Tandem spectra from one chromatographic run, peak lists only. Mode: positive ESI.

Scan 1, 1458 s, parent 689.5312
{(83.096,0.123), (85.077,0.268), (195.117,0.100), (195.125,0.091), (319.250,0.655), (319.284,0.064), (375.274,0.577), (375.304,0.247), (441.367,0.082), (550.875,0.067), (559.390,1.000), (559.413,0.420), (559.433,0.125), (560.399,0.327)}

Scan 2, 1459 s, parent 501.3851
{(87.067,0.117), (121.039,0.253), (121.045,0.187), (150.044,1.000), (150.058,0.476), (150.077,0.135), (203.088,0.793), (203.116,0.168), (227.946,0.127), (241.035,0.149), (242.978,0.275), (242.993,0.179), (308.125,0.179), (501.381,0.571)}

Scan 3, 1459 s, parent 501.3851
{(57.078,0.918), (57.084,0.434), (180.851,0.111), (191.114,1.000), (191.128,0.331), (191.140,0.195), (191.150,0.092), (357.279,0.894), (413.902,0.146), (432.653,0.235), (441.338,0.397), (441.367,0.064), (474.555,0.167), (474.574,0.111)}

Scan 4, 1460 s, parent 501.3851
{(62.988,0.350), (66.016,0.622), (83.092,0.271), (108.027,0.294), (139.084,0.615), (149.066,0.509), (149.078,0.214), (150.038,1.000), (150.049,0.491), (195.109,0.917), (239.166,0.253), (419.356,0.348), (419.368,0.194), (441.830,0.177)}

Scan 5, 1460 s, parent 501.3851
{(57.077,1.000), (109.036,0.771), (109.044,0.229), (111.052,0.347), (134.043,0.169), (150.036,0.708), (150.043,0.468), (150.059,0.168), (179.041,0.195), (233.090,0.179), (280.902,0.179), (359.300,0.247), (419.361,0.386), (419.378,0.188)}

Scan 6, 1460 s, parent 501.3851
{(57.080,0.456), (66.021,1.000), (66.036,0.207), (71.097,0.237), (75.040,0.210), (107.062,0.487), (107.070,0.235), (127.093,0.502), (149.038,0.903), (149.063,0.139), (150.041,0.535), (359.318,0.763), (375.313,0.303), (455.377,0.251)}

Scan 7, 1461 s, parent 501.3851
{(108.027,0.555), (109.857,0.200), (110.007,1.000), (110.023,0.163), (110.031,0.098), (148.058,0.313), (148.069,0.180), (154.098,0.365), (156.865,0.106), (178.885,0.096), (191.191,0.229), (325.392,0.137), (329.955,0.122), (393.130,0.112)}

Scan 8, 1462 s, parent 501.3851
{(110.012,1.000), (110.035,0.139), (110.046,0.119), (148.065,0.417), (148.078,0.166), (149.037,0.631), (191.088,0.359), (222.254,0.156), (267.178,0.176), (283.177,0.158), (314.291,0.467), (314.306,0.146), (375.309,0.259), (501.384,0.432)}

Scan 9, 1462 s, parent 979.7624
{(375.313,0.319), (375.342,0.038), (501.385,1.000), (501.404,0.203), (501.430,0.087), (502.388,0.052)}

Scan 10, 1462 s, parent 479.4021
{(55.064,0.091), (57.080,1.000), (69.081,0.143), (71.097,0.392), (79.066,0.063), (81.083,0.093), (85.114,0.572), (87.057,0.106), (93.085,0.180), (127.089,0.288), (129.071,0.154), (163.166,0.169), (163.181,0.064), (165.179,0.120)}

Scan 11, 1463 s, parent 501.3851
{(109.041,0.855), (109.068,0.093), (111.060,1.000), (111.095,0.092), (117.045,0.243), (117.062,0.091), (149.040,0.440), (149.053,0.168), (174.994,0.088), (272.131,0.115), (272.143,0.096), (433.971,0.130), (434.085,0.168), (451.780,0.267)}

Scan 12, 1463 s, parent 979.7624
{(375.313,0.355), (375.350,0.032), (501.385,1.000), (501.405,0.222), (501.427,0.091), (502.390,0.051)}

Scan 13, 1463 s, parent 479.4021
{(55.065,0.710), (55.072,0.208), (57.079,1.000), (58.084,0.337), (71.063,0.217), (71.098,0.615), (83.097,0.476), (85.114,0.506), (109.078,0.265), (111.093,0.413), (135.132,0.247), (163.165,0.479), (177.146,0.167), (177.182,0.189)}

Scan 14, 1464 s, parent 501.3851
{(110.012,1.000), (110.032,0.185), (110.043,0.100), (110.056,0.066), (148.066,0.739), (148.079,0.301), (148.088,0.106), (148.096,0.048), (148.105,0.043), (148.152,0.070), (299.843,0.095), (375.308,0.523), (375.359,0.069), (375.857,0.170)}

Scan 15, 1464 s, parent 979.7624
{(375.313,0.289), (375.350,0.040), (376.315,0.039), (501.384,1.000), (501.402,0.231), (501.427,0.104), (502.390,0.064)}

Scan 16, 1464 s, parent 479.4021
{(57.080,1.000), (57.086,0.133), (69.082,0.353), (71.097,0.356), (81.082,0.231), (83.100,0.171), (85.114,0.217), (95.100,0.245), (97.115,0.173), (101.074,0.156), (115.053,0.133), (121.116,0.357), (127.091,0.142), (149.114,0.141)}

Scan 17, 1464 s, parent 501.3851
{(108.091,0.198), (110.008,1.000), (110.019,0.439), (133.860,0.161), (148.061,0.505), (148.084,0.103), (150.040,0.464), (214.168,0.113), (374.149,0.141), (374.168,0.122), (375.299,0.139), (375.313,0.094), (490.882,0.290), (490.901,0.113)}

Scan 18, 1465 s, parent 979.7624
{(375.298,0.310), (375.312,0.064), (376.300,0.032), (501.365,1.000), (502.368,0.104), (502.392,0.043)}

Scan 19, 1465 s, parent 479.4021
{(55.062,0.103), (57.078,1.000), (71.094,0.309), (81.080,0.128), (85.110,0.350), (93.079,0.079), (101.070,0.091), (111.089,0.171), (135.089,0.247), (135.127,0.099), (137.140,0.143), (139.086,0.226), (163.158,0.090), (177.175,0.230)}

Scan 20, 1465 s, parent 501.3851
{(57.081,0.460), (71.055,0.091), (72.082,0.233), (72.092,0.079), (371.226,0.109), (375.309,1.000), (375.345,0.167), (375.358,0.101), (375.372,0.075), (375.396,0.044), (375.424,0.057), (378.678,0.097), (456.281,0.109), (501.389,0.105)}

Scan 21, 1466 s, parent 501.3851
{(110.008,1.000), (110.034,0.117), (110.042,0.085), (110.052,0.070), (206.002,0.150), (206.014,0.061), (278.787,0.040), (357.289,0.202), (357.308,0.057), (375.298,0.060), (456.706,0.040), (462.135,0.106)}

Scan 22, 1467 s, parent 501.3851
{(61.986,0.212), (61.991,0.125), (118.057,0.157), (148.065,1.000), (148.097,0.100), (168.970,0.348), (196.095,0.530), (196.110,0.229), (196.121,0.104), (207.897,0.178), (373.153,0.246), (375.309,0.252), (450.652,0.126), (479.023,0.383)}

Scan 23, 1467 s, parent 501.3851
{(75.055,1.000), (75.072,0.204), (75.080,0.107), (75.086,0.078), (75.108,0.052), (137.957,0.103), (137.965,0.051), (308.915,0.125), (308.927,0.062), (375.305,0.123), (416.396,0.111), (416.414,0.068), (441.785,0.078), (447.413,0.057)}

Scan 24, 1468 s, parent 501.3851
{(82.105,0.208), (144.958,0.279), (149.038,0.953), (149.049,0.481), (149.064,0.174), (149.829,0.135), (308.127,0.135), (379.128,0.157), (410.388,0.453), (410.403,0.183), (456.375,1.000), (456.400,0.520), (456.418,0.193), (456.434,0.135)}

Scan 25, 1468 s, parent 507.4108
{(69.079,0.655), (80.967,0.273), (80.973,0.161), (83.018,0.214), (86.875,0.470), (86.882,0.238), (97.111,0.585), (97.128,0.126), (133.113,1.000), (133.125,0.461), (133.135,0.218), (189.093,0.178), (203.775,0.150), (287.926,0.124)}

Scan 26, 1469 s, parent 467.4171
{(55.062,0.446), (55.067,0.238), (57.080,0.287), (57.085,0.166), (69.078,1.000), (93.078,0.303), (95.094,0.301), (107.095,0.354), (109.112,0.461), (144.105,0.333), (159.127,0.171), (163.158,0.364), (185.142,0.163), (187.158,0.236)}

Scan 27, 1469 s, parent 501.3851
{(110.011,0.663), (110.021,0.284), (110.888,0.261), (111.022,0.341), (123.132,0.377), (148.066,0.672), (148.073,0.426), (164.983,0.440), (189.167,0.426), (257.905,0.388), (375.309,0.870), (396.330,0.293), (499.434,0.204), (501.386,1.000)}

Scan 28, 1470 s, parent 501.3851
{(75.071,0.167), (75.077,0.093), (110.007,1.000), (110.039,0.065), (110.051,0.053), (110.069,0.035), (167.119,0.485), (167.145,0.079), (206.964,0.207), (206.977,0.088), (256.250,0.095), (311.375,0.073), (360.806,0.165), (360.818,0.080)}

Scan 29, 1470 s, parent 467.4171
{(67.062,1.000), (81.080,0.780), (83.094,0.785), (83.102,0.406), (105.079,0.381), (107.094,0.332), (109.111,0.323), (119.092,0.360), (121.112,0.331), (149.140,0.304), (159.125,0.359), (175.158,0.431), (199.156,0.443), (407.369,0.305)}

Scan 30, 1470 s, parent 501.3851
{(84.063,0.129), (150.044,0.906), (150.072,0.097), (150.116,0.037), (175.164,1.000), (175.208,0.052), (175.227,0.036), (235.206,0.505), (235.235,0.055)}

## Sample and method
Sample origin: Euphorbia pithyusa ssp. cupanii
MS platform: 6520 Quadrupole Time-of-Flight LC/MS
Preparation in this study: Extract of aerial parts and chromatographic fractions analysed by untargeted LC-MS/MS on an Agilent 6520 Q-TOF.
Material: aerial parts
Dataset: Euphorbia pithyusa ssp. cupanii (plant) extract and fractions
Tags: Euphorbia | plant
